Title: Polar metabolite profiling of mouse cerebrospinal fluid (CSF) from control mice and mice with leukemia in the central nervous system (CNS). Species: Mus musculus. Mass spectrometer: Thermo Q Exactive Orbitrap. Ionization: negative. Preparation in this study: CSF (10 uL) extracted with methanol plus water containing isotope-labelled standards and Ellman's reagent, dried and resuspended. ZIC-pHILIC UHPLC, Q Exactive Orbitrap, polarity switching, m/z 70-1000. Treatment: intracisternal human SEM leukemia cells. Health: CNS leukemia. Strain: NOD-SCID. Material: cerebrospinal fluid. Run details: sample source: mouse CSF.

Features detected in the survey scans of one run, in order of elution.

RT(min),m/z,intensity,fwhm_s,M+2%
10.70,385.027,3.4e6,11,-
10.70,572.978,1.4e6,5,-
10.70,407.009,8.2e5,10,-
10.71,337.041,1.5e6,13,-
10.71,408.972,9.7e5,11,-
10.71,221.030,7.1e5,8,-
10.71,156.001,4.5e5,6,-
10.74,396.972,3.4e6,17,-
10.74,362.978,1.6e6,14,-
10.74,187.025,1.6e6,19,-
10.74,142.981,1.3e6,25,-
10.74,105.048,1.2e6,19,-
10.74,86.025,1.1e6,32,-
10.74,203.001,1.1e6,18,-
10.74,153.019,8.0e5,21,-
10.74,144.997,6.3e5,30,-
10.74,474.949,5.8e5,11,-
10.74,131.035,5.6e5,18,-
10.74,556.974,4.9e5,13,-
10.76,98.967,3.0e6,37,-
10.76,172.025,1.5e6,30,-
10.76,376.999,1.1e6,14,-
10.76,274.981,8.3e5,12,-
10.76,433.044,7.9e5,6,-
10.76,476.939,7.3e5,9,-
10.76,196.025,4.8e5,13,-
10.79,348.027,3.2e6,18,-
10.79,407.084,2.7e6,22,-
10.79,350.026,1.4e6,16,-
10.79,333.060,7.7e5,10,-
10.79,197.977,6.6e5,14,-
10.79,90.752,5.9e5,14,-
10.79,120.067,4.8e5,37,-
10.79,174.077,4.6e5,10,-
10.81,219.032,3.5e6,16,-
10.81,247.027,2.9e6,14,-
10.81,105.023,2.8e6,16,-
10.81,363.021,1.8e6,9,-
10.81,78.959,1.5e6,18,-
10.81,105.024,1.4e6,6,-
10.81,290.020,1.3e6,14,-
10.81,218.035,9.0e5,14,-
10.81,378.962,6.8e5,11,-
10.81,131.016,6.7e5,18,-
10.81,246.030,6.6e5,10,-
10.81,231.015,5.5e5,19,-
10.81,125.036,5.4e5,13,-
10.81,363.186,5.3e5,16,-
10.81,454.066,4.9e5,8,-
10.81,188.057,4.8e5,11,-
10.81,460.900,4.8e5,13,-
10.81,176.936,4.5e5,6,-
10.81,105.027,4.5e5,6,-
10.81,327.036,4.3e5,13,-
10.83,363.026,2.0e6,13,-
10.84,88.988,5.4e6,10,-
10.84,291.017,5.0e6,15,-
10.84,193.035,4.5e6,29,-
10.84,237.025,3.3e6,11,-
10.84,318.016,2.0e6,11,-
10.84,273.073,1.3e6,10,-
10.84,137.036,7.7e5,22,-
10.84,243.062,6.4e5,8,-
10.84,362.029,5.5e5,10,-
10.84,96.977,5.0e5,38,-
10.84,350.074,4.7e5,20,-
10.86,264.073,6.3e5,28,-
10.87,236.041,4.5e6,11,-
10.87,198.986,1.5e6,22,-
10.87,414.053,1.4e6,10,-
10.87,345.058,1.4e6,13,-
10.87,233.030,1.1e6,11,-
10.87,104.990,8.4e5,18,-
10.87,408.060,6.6e5,6,-
10.87,334.019,6.2e5,8,-
10.87,329.052,5.6e5,11,-
10.87,395.083,5.4e5,10,-
10.87,185.009,5.2e5,24,-
10.87,351.028,4.8e5,14,-
10.89,421.043,2.7e6,8,-
10.89,522.976,1.3e6,14,-
10.89,365.017,1.0e6,21,-
10.89,378.049,6.6e5,8,-
10.89,321.028,5.3e6,10,-
10.89,392.028,2.8e6,7,-
10.89,257.982,2.7e6,4,-
10.89,572.978,2.6e6,3,-
10.89,385.042,1.8e6,21,-
10.89,492.942,1.3e6,4,-
10.89,362.983,1.2e6,13,-
10.89,161.046,1.2e6,21,-
10.89,364.992,1.1e6,6,-
10.89,320.031,9.0e5,22,-
10.89,458.903,8.0e5,6,-
10.89,426.938,7.5e5,5,-
10.89,602.988,7.2e5,8,-
10.89,319.031,6.3e5,11,-
10.89,174.947,5.7e5,11,-
10.89,215.033,5.5e5,16,-
10.89,112.040,5.4e5,18,-
